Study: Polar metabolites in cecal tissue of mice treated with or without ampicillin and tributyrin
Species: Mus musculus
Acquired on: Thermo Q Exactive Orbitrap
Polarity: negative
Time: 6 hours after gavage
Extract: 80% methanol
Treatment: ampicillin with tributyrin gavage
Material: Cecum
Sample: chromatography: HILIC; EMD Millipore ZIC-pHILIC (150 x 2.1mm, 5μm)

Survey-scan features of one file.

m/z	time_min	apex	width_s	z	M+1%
99.009	19.59	6.1e4	463	-	-
241.092	19.63	1.8e5	25	1	10
85.030	19.66	8.9e4	23	-	-
147.030	19.66	8.0e4	81	-	-
129.019	19.69	2.5e5	23	1	9
195.051	19.69	1.3e5	43	1	7
601.010	19.70	9.0e4	16	1	17
622.992	19.70	6.6e4	16	1	17
133.014	19.76	7.9e4	63	-	-
124.007	19.79	3.9e4	43	-	-
94.981	19.89	1.0e5	33	-	-
97.012	19.89	6.5e4	27	-	-
237.871	19.92	4.3e4	22	-	-
60.977	19.92	3.9e4	39	-	-
78.959	19.95	2.0e5	75	-	-
240.871	19.95	6.3e4	22	-	-
238.870	19.98	5.2e4	20	-	-
112.017	19.98	4.6e4	237	-	-
234.872	19.98	4.3e4	22	-	-
146.966	19.98	4.2e4	443	-	-
73.002	20.02	3.9e4	8	-	-
254.926	20.05	7.7e4	156	-	-
129.014	20.05	4.8e4	229	-	-
73.002	20.25	7.7e4	12	-	-
164.960	20.35	1.1e5	22	-	-
106.041	20.41	1.7e5	18	-	-
83.025	20.41	1.3e5	59	-	-
232.944	20.45	4.7e4	186	-	-
195.906	20.48	7.6e4	111	-	-
165.019	20.51	1.4e5	459	-	-
114.934	20.51	8.9e4	109	-	-
103.999	20.54	1.4e5	195	-	-
116.035	20.54	8.9e4	93	-	-
118.927	20.54	5.2e4	97	-	-
164.957	20.58	2.0e5	340	-	-
134.895	20.58	7.5e4	103	-	-
117.929	20.61	1.8e5	81	-	-
88.041	20.61	9.9e4	328	-	-
234.924	20.68	5.4e4	283	-	-
143.916	20.78	3.2e5	8	-	-
133.014	20.78	1.8e5	8	-	-
146.046	20.78	1.6e5	150	-	-
99.926	20.78	7.7e4	8	-	-
172.958	20.78	5.9e4	245	-	-
145.062	20.78	5.1e4	175	-	-
150.983	20.81	1.2e5	73	-	-
83.025	20.87	1.4e5	30	-	-
78.959	20.94	1.7e5	273	-	-
73.002	20.94	8.1e4	16	-	-
146.961	20.97	8.8e4	81	-	-
270.900	20.97	4.3e4	219	-	-
73.002	21.04	6.4e4	6	-	-
103.040	21.07	1.1e5	22	-	-
106.041	21.17	1.7e5	30	-	-
107.036	21.17	5.2e4	14	-	-
505.978	21.21	5.4e4	16	1	14
60.977	21.27	3.9e4	10	-	-
103.040	21.34	1.1e5	46	-	-
60.978	21.40	4.0e4	12	-	-
112.937	21.57	1.3e5	8	-	-
115.040	21.57	9.3e4	225	-	-
73.001	21.57	7.6e4	16	-	-
60.977	21.60	4.2e4	16	-	-
112.937	21.70	2.5e5	14	-	-
73.002	21.73	7.8e4	34	-	-
117.019	21.83	5.3e4	300	-	-
112.023	21.86	2.6e5	635	-	-
96.960	21.90	6.3e4	464	-	-
109.041	22.00	1.9e5	158	-	-
131.035	22.03	6.0e4	482	-	-
126.031	22.06	1.3e5	313	-	-
73.002	22.16	6.5e4	10	-	-
73.002	22.33	6.4e4	10	-	-
61.008	22.33	3.9e4	8	-	-
112.052	22.39	1.2e5	10	-	-
238.892	22.52	5.3e4	20	-	-
129.019	22.56	9.2e4	311	-	-
73.002	22.59	7.9e4	26	-	-
109.041	22.62	1.9e5	42	-	-
106.041	22.62	1.5e5	28	-	-
83.025	22.62	1.5e5	117	-	-
118.966	22.62	7.2e4	188	-	-
107.036	22.62	6.0e4	20	-	-
112.052	22.66	1.2e5	243	-	-
90.028	22.82	9.5e4	168	-	-
103.999	22.85	1.0e5	40	-	-
103.040	22.98	1.1e5	26	-	-
128.960	23.05	2.1e5	261	-	-
146.046	23.12	9.6e4	127	-	-
62.997	23.25	1.4e5	22	-	-
226.966	23.31	5.8e4	386	-	-
129.014	23.38	4.0e4	234	-	-
103.040	23.41	1.1e5	28	-	-
115.040	23.45	1.0e5	83	-	-
112.017	23.45	4.0e4	8	-	-
116.035	23.55	8.9e4	93	-	-
107.036	23.55	5.2e4	16	-	-
61.997	23.58	1.6e5	8	-	-
122.988	23.71	9.8e4	142	-	-
73.002	23.78	7.4e4	24	-	-
125.036	23.94	1.3e5	180	-	-
122.988	23.97	1.0e5	18	-	-
160.976	24.01	4.1e4	396	-	-
121.030	24.04	8.5e4	20	-	-
103.040	24.11	1.1e5	24	-	-
73.002	24.11	7.4e4	10	-	-
158.979	24.14	2.5e5	429	-	-
121.030	24.14	9.4e4	170	-	-
61.008	24.27	4.0e4	32	-	-
62.997	24.30	1.4e5	182	-	-
116.035	24.30	9.9e4	42	-	-
73.002	24.30	7.6e4	55	-	-
90.971	24.30	4.4e4	356	-	-
60.977	24.40	3.9e4	34	-	-
130.051	24.50	9.2e4	184	-	-
146.046	24.60	9.6e4	61	-	-
122.025	24.63	1.7e5	536	-	-
115.040	24.70	8.7e4	91	-	-
106.041	24.73	2.9e5	12	-	-
122.988	24.73	9.8e4	8	-	-
107.036	24.73	9.7e4	12	-	-
92.007	24.73	5.2e4	630	-	-
136.052	24.73	4.5e4	38	-	-
132.057	24.73	4.1e4	12	-	-
98.025	24.80	1.2e5	188	-	-
103.040	24.86	1.2e5	111	-	-
118.966	24.86	7.4e4	141	-	-
200.965	24.86	4.5e4	247	-	-
146.046	25.10	1.5e5	63	-	-
73.002	25.13	7.3e4	34	-	-
242.944	25.13	6.3e4	368	-	-
174.956	25.23	3.4e5	390	-	-
256.086	25.23	8.1e4	512	-	-
112.017	25.23	5.1e4	248	-	-
130.984	25.23	4.7e4	394	-	-
105.019	25.23	3.9e4	470	-	-
116.035	25.26	9.5e4	30	-	-
122.988	25.33	1.4e5	155	-	-
107.036	25.36	5.0e4	12	-	-
90.028	25.52	1.0e5	107	-	-
73.003	25.52	4.0e4	6	-	-
125.036	25.56	1.3e5	38	-	-
146.961	25.79	1.5e5	362	-	-
73.002	25.85	7.0e4	18	-	-
150.983	26.05	3.3e5	285	-	-
130.051	26.05	9.1e4	180	-	-
228.960	26.09	5.7e4	190	-	-
107.036	26.09	5.6e4	12	-	-
126.031	26.12	1.3e5	117	-	-
73.003	26.18	7.0e4	6	-	-
94.993	26.22	6.7e4	261	-	-
73.002	26.25	7.2e4	10	-	-
106.041	26.32	1.8e5	12	-	-
107.036	26.32	6.6e4	12	-	-
206.973	26.41	1.2e5	239	-	-
73.002	26.45	7.1e4	20	-	-
125.036	26.51	1.3e5	71	-	-
116.035	26.58	8.8e4	115	-	-
103.040	26.61	1.1e5	75	-	-
115.040	26.61	8.1e4	12	-	-
117.056	26.81	4.7e4	511	-	-
123.902	26.88	7.9e4	416	-	-
338.197	26.94	6.4e4	20	-	-
125.036	26.98	1.2e5	14	-	-
115.040	26.98	8.7e4	12	-	-
61.008	26.98	4.1e4	12	-	-
149.994	27.01	5.0e4	8	-	-
88.041	27.08	9.9e4	105	-	-
60.977	27.08	4.6e4	14	-	-
111.000	27.14	5.0e4	20	-	-
61.009	27.18	5.4e4	6	-	-
123.902	27.21	1.1e5	42	-	-
90.010	27.21	9.5e4	24	-	-
115.040	27.21	9.4e4	28	-	-
89.941	27.21	5.4e4	58	-	-
61.008	27.24	5.7e4	6	-	-
99.020	27.24	5.7e4	512	-	-
136.052	27.24	4.4e4	71	-	-
107.036	27.34	2.4e5	18	1	3
145.052	27.34	8.9e4	16	-	-
122.036	27.34	4.6e4	14	-	-
130.041	27.34	4.2e4	14	-	-
133.052	27.34	3.9e4	10	-	-
149.994	27.44	4.2e4	10	-	-
121.030	27.47	8.9e4	46	-	-
114.936	27.47	6.6e4	32	-	-
61.008	27.51	4.4e4	16	-	-
190.955	27.54	4.6e4	107	-	-
91.030	27.54	4.2e4	42	-	-
61.009	27.61	7.7e4	14	-	-
172.958	27.64	8.0e4	105	-	-
60.978	27.64	5.9e4	12	-	-
73.003	27.64	5.5e4	6	-	-
56.996	27.67	7.8e4	38	-	-
73.002	27.71	1.0e5	24	-	-
114.936	27.74	7.6e4	16	-	-
123.902	27.80	1.1e5	53	-	-
60.977	27.80	8.9e4	16	-	-
125.900	27.80	4.3e4	12	-	-
121.030	27.84	8.7e4	28	-	-
